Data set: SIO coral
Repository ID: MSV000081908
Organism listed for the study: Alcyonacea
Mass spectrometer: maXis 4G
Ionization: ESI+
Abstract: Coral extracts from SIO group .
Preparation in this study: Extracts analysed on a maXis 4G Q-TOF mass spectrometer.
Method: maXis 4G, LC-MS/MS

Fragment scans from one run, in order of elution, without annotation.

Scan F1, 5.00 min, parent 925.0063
923.0166 39
922.3589 3
922.1387 4
922.0089 100
921.8859 5
921.8257 2
790.9897 2
789.9910 10
678.9705 3
677.9830 5
565.9575 2

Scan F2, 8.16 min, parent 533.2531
533.2532 100
524.2534 9
516.2458 30
515.2449 80
506.2463 6
505.2593 14
500.2213 24
489.2256 13
489.1872 6
486.1942 9
472.2090 11
471.2589 6
461.2324 6
459.2415 6
455.2269 6
444.2358 9
418.3042 8
388.1523 6
252.1616 8
237.1342 6
213.0772 8
196.1041 8

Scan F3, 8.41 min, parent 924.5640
924.5763 3
923.0081 23
922.0106 100
921.8054 2
789.9880 6
677.9725 5
463.3633 3
453.9561 3
335.2576 15
327.2389 3
317.2135 2
305.2070 4
203.1816 2
189.1630 3
148.1382 3
147.1195 5
135.1174 5
119.0918 3

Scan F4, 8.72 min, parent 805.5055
805.5023 100
719.4321 11
718.4253 32
717.4166 57
677.4047 10
676.4221 13
635.3752 8
622.3677 10
607.3426 10
579.3159 15
565.2975 9
493.2683 29
335.2190 12
311.2479 9
310.2401 11
301.0901 8
274.1948 9
263.1234 11
247.1665 10
243.0851 9
185.0427 10
149.1318 12

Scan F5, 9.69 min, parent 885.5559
885.5551 100
658.3475 8
657.3393 5
633.3325 4
632.3287 8
631.3297 18
631.2596 4
540.4700 8
522.4559 6
521.4563 5
347.0886 6
311.2561 8
286.2422 8
285.2446 10
121.1063 9

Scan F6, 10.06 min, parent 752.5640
752.5540 7
735.5388 8
608.4448 8
591.5065 13
590.5139 46
573.4882 12
340.2877 15
339.2873 20
329.2858 10
328.2840 12
313.2719 24
312.2643 8
311.2758 24
310.2722 100
309.2398 19
284.7075 7
258.1627 6
253.0722 10
203.1275 8
181.0526 13
151.1173 7
109.0987 17

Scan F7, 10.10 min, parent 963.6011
963.6020 100
961.7163 6
802.5475 9
801.5603 8
685.3732 8
684.3555 18
683.3615 34
683.3088 6
683.2606 13
619.5156 8
618.5189 19
618.4766 7
617.5099 17
347.1069 11
340.2800 6
339.2858 6
338.2781 13
337.2765 24
265.2445 6
164.0848 7
163.0635 8
123.1165 10

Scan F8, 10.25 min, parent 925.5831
925.5870 17
924.0196 11
923.0188 37
922.0109 100
921.8958 13
791.0333 9
790.0104 10
677.9679 14
659.3387 6
658.3517 6
598.8845 8
594.0841 7
545.9351 5
325.2731 6
321.9399 7
312.2670 5

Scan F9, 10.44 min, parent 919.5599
919.5657 14
917.5779 11
915.5762 9
789.9940 15
591.2214 13
573.2067 28
568.2067 10
563.2281 15
547.2283 11
545.2125 10
471.3773 32
470.3652 56
469.3664 100
429.3719 9
410.1622 13
311.2632 17
310.2774 14
157.1120 12

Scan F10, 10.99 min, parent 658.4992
658.4982 95
601.4420 11
601.4074 24
549.3404 29
547.3757 31
546.3751 50
489.3136 23
468.3351 12
467.3322 22
434.2508 30
433.2417 13
432.2353 11
337.2021 12
226.0757 18
225.0740 100
219.0927 12
207.0635 43
189.0540 18
179.0696 16
161.0594 26
133.0645 10
107.0907 10

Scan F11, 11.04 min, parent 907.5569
907.5560 52
630.2622 12
629.2589 41
627.1995 8
613.2328 7
612.2803 7
611.2522 13
593.2318 7
581.2303 14
580.2228 41
579.2211 100
562.2195 12
552.2280 7
551.2329 16
537.2230 7
536.2328 16
535.2328 24
533.2121 8
461.1837 7
447.1815 9
254.1348 6
253.1318 13

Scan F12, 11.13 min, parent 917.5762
917.5775 100
886.5512 13
885.5498 21
641.2686 9
640.2855 25
639.2809 53
609.2687 9
608.2540 18
607.2513 62
606.2454 19
591.2578 20
580.2637 38
579.2593 61
566.2458 15
565.2469 44
563.2258 9
552.2703 35
547.2335 9
521.2568 23
504.2495 10
503.2415 15
480.2436 21
